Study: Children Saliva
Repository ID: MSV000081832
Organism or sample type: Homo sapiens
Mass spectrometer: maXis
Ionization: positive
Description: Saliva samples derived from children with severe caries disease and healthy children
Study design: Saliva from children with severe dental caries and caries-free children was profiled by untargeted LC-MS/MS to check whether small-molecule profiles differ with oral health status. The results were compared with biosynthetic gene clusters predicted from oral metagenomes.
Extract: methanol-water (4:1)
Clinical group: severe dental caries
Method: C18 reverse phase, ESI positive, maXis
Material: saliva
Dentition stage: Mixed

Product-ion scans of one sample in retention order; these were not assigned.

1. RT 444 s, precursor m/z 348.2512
180.0646 999
181.0678 316
259.1338 245
330.2362 116
223.1849 99
261.0814 97
185.0596 93
133.9242 90
131.0710 76
265.2540 74
283.8702 74
295.1912 73
329.1057 73
149.0202 72
288.8887 60
177.1646 58
229.0783 57
346.2761 57
162.0522 56
214.9829 52
281.1101 50
95.0856 26

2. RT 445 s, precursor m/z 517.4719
517.4737 999
444.3841 222
446.3950 153
378.3347 79
123.1156 75
380.3592 39
447.4052 37
515.4637 32
445.3941 30
168.1001 25
238.1688 25
124.1203 24
413.1435 20
477.2319 20
179.0661 20
82.0691 20
399.3793 19
143.0103 18
515.3928 18
230.0516 18
320.2543 17
514.2401 17

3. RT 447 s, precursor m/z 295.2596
295.2596 999
227.1760 164
141.1302 156
167.1715 139
254.1461 105
211.9471 103
235.2467 103
181.1171 102
153.1294 100
254.2804 95
167.0576 84
266.1378 84
253.1646 75
83.0877 52
293.2039 45
111.0807 36
237.9736 25

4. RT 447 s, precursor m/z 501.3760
469.3494 999
163.0717 929
393.2964 726
283.1522 446
177.0820 344
315.1746 342
124.0389 330
470.3569 330
261.1310 197
334.1636 190
210.0549 183
471.3711 183
184.0710 171
394.3010 169
90.0888 167
100.0748 167
476.4058 167
427.2820 160
399.1624 150
239.1357 134
319.2812 134
364.1793 132

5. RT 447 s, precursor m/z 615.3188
615.3182 999
309.1307 56
104.1046 41
401.3427 37
163.1078 37
533.3370 32
543.3060 32
544.3254 29
421.1551 29
417.2975 27
263.8586 27
371.2494 27
427.3398 27
401.1863 26
531.4946 26
246.1295 26
298.8685 26
276.2754 25
310.1332 25
241.1403 25
439.2939 24
593.4056 24

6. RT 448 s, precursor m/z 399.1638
399.1645 999
397.3816 170
197.0837 88
379.3107 83
397.2664 72
194.0294 60
329.1651 55
327.1418 55
397.2982 55
184.0682 53
333.1794 53
279.1724 52
162.0949 50
131.1036 43
215.1263 43
101.0693 40
147.1117 37
131.1255 36
380.1679 35
338.3399 35
229.9984 34
246.0819 34

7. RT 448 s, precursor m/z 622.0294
622.0274 999
184.0730 134
540.0031 72
233.1738 70
478.0080 67
333.9608 66
444.3197 53
83.0602 52
562.1365 49
393.9761 48
291.2609 48
354.9488 44
254.9652 42
329.9475 40
619.4161 40
225.9318 40
175.1397 39
442.2578 39
537.0551 38
186.9450 37
290.9266 37
327.9718 37

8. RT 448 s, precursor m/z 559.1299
559.1317 999
373.0978 149
374.0971 56
299.0836 53
266.9962 45
225.0664 41
357.0686 40
224.0612 37
268.9931 37
371.1065 35
358.0682 34
372.0947 30
270.0081 22
223.0667 21
245.2029 21
227.0436 20
226.0534 19
469.3549 19
463.5575 18
121.1056 17
168.0548 17
356.0735 17

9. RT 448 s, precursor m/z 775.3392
399.1607 999
400.1660 719
184.0755 665
239.0016 308
397.2344 237
533.7728 223
136.0827 213
307.9833 203
125.1021 191
618.2913 191
399.2519 188
703.3911 188
188.9594 178
771.6497 172
184.2108 166
676.3107 164
248.1590 162
233.9747 160
383.2786 160
485.2050 160
257.0000 158
435.1813 158

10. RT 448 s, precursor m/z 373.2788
355.0694 999
285.0073 302
286.0083 234
357.0682 206
356.0743 174
371.2300 131
287.0030 130
267.9950 125
250.9662 121
371.0948 121
279.0380 105
371.2635 105
120.9997 104
137.1010 104
282.0532 100
104.9945 90
266.9954 87
308.0277 87
149.0718 84
271.9793 82
115.9634 81
133.0339 80

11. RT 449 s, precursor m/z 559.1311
559.1290 999
373.0992 51
371.0992 41
223.0622 39
372.1000 38
225.0622 38
357.0704 35
374.1049 33
358.0762 25
224.0698 24
375.1099 19
459.7591 16
227.0389 16
267.0009 14
225.0397 14
355.0687 13
197.1521 13
300.0887 13
557.3821 12
123.1151 12
177.0919 12
193.1235 12

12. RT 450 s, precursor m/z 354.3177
354.3209 999
331.2996 681
313.2920 226
332.3141 180
131.0866 116
166.1722 115
352.2411 102
95.0886 97
295.2689 97
335.3061 90
322.2490 84
215.1261 83
117.0930 82
311.2627 77
187.0950 73
337.2940 73
226.9514 69
319.3452 69
284.3050 67
184.0622 64
335.2620 62
331.2316 61

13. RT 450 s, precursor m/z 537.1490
355.0707 999
371.0998 632
123.1197 339
224.0639 253
285.0112 252
534.5079 221
281.0461 193
373.0972 190
225.0398 187
100.0372 135
282.0442 126
223.0621 125
299.0725 124
248.9980 120
356.0812 110
267.0042 109
124.1221 104
266.9638 99
422.1324 99
356.0626 98
300.0661 92
301.0664 92

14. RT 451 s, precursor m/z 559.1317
301.2108 999
302.2109 323
559.1293 170
385.2411 160
179.0016 143
516.2714 139
557.3084 136
301.2679 121
207.0318 115
216.0305 105
258.1603 103
280.0644 102
237.1253 96
258.0815 96
301.9630 93
297.1684 91
225.0383 87
414.2943 87
99.0790 86
197.1862 84
231.1746 84
342.2574 84

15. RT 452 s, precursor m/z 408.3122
307.1880 999
120.9941 879
184.0750 621
221.1755 305
264.2745 241
289.1830 198
266.1665 186
139.0056 182
251.1875 182
406.3318 181
250.1804 171
169.2050 165
406.2979 165
279.1726 152
152.9599 137
273.1923 132
224.9308 128
105.0001 119
127.1484 119
363.2705 119
81.0182 114
248.0723 109

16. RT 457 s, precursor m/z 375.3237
375.3261 999
355.3037 106
373.2718 106
331.2146 103
168.1496 90
357.3664 84
246.0559 55
281.2405 44
348.8010 40
313.2036 25
222.0621 11

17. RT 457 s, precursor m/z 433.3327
415.3139 999
178.9989 932
214.9845 725
173.0054 713
223.0223 713
249.0821 682
215.0019 670
167.1777 646
241.1424 640
289.1805 628
417.3202 628
205.0305 603
391.7806 579
180.0008 567
184.0887 567
167.0799 524
281.0995 524
420.2720 506
228.1188 481
317.2088 463
413.3762 463
184.0712 457

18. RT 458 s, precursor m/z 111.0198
94.0265 999

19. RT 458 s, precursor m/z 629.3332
629.3356 999
153.0022 134
178.9986 85
331.2657 85
325.0789 81
587.9697 77
569.2891 71
137.0112 68
324.1245 61
154.0032 60
610.2038 56
259.1336 55
558.3243 54
613.3023 54
339.2152 52
626.5178 51
461.1328 50
156.1118 47
445.9284 47
301.1402 45
458.3304 45
553.9935 45

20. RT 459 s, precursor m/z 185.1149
185.1144 999
143.9594 136
145.9572 100
140.9896 96
163.1166 91
98.9499 79

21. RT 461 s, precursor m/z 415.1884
184.0756 999
172.1161 414
395.3548 280
413.2708 271
204.0874 265
240.9753 262
257.2105 250
370.3200 250
191.1767 231
204.1075 231
127.1106 219
412.1306 210
393.2682 198
313.2679 195
199.1449 168
246.0507 165
413.3749 161
262.1542 155
396.4159 146
407.3020 140
115.9653 134
264.9996 134

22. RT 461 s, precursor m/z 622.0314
622.0297 999
289.9435 106
540.0004 75
447.9633 68
384.9498 63
385.9548 60
243.1516 59
446.9664 58
482.9913 57
413.9781 51
244.0517 47
274.9309 46
386.9652 46
311.9498 44
121.0199 42
198.0767 41
277.1014 41
364.8268 41
180.0689 40
464.9801 40
334.2614 39
287.9468 39

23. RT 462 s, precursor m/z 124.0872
124.0878 999
123.0938 155
123.9667 36
123.1161 13
124.0364 13

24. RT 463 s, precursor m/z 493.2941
493.2943 999
363.1701 380
437.2300 323
475.2953 249
307.1112 214
421.2016 206
419.2314 195
251.0443 192
381.1718 93
277.1861 78
433.3636 77
460.2621 76
169.0972 71
228.0467 68
175.1494 67
195.2308 66
476.3027 66
153.0989 64
317.1852 62
364.1692 60
283.1439 60
394.1624 58

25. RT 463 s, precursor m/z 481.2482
481.2469 999
390.6953 155
179.1014 147
392.9477 144
235.0439 135
461.3402 125
338.8224 120
479.2694 118
184.0757 116
276.1570 116
123.1230 113
389.2565 105
281.0565 102
165.1001 101
404.3264 98
189.0523 94
264.2752 94
296.1526 92
415.9293 84
195.0450 80
333.1604 77
479.2255 74

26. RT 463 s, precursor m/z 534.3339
475.2993 999
363.1748 948
531.4892 943
419.2357 678
307.1089 617
251.0481 579
458.4002 500
532.4875 302
476.2985 257
364.1782 236
493.2893 159
497.2696 116
252.0468 113
460.4232 112
527.4033 99
97.1007 98
494.3040 97
127.0789 83
404.1945 81
308.1117 80
444.3756 75
176.9924 72

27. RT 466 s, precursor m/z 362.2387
273.1458 999
185.0564 776
243.1001 223
274.1509 205
362.2438 88
186.0601 75
203.0699 44
226.0796 41
291.1571 39
244.0993 39
314.1674 36
137.1316 35
301.1056 26
151.1474 25
192.0914 25
316.1480 25
138.1340 24
231.2023 24
291.1985 23
343.2493 22
274.1964 22
345.3092 22

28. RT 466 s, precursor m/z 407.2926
184.0733 999
264.2734 277
374.7463 219
147.1517 217
122.1054 208
359.2093 206
265.2753 202
184.0995 196
387.3114 188
240.8968 180
207.1718 178
379.1974 171
125.0045 163
399.3417 163
192.9688 161
391.3022 157
399.8477 155
185.0778 153
182.0458 151
368.0442 151
347.9120 145
297.2536 142

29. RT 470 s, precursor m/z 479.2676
479.2710 999
163.1160 123
477.2018 119
387.9248 88
353.0314 68
275.7499 66
462.3368 66
320.0368 65
442.2745 64
436.3112 62
199.0095 60
251.1267 57
379.2166 56
359.1745 56
375.2988 54
435.0792 51
178.0352 50
329.0363 50
445.2440 49
422.3327 47
477.3504 47
174.9847 45

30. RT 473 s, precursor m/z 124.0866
124.0888 999
116.9730 27
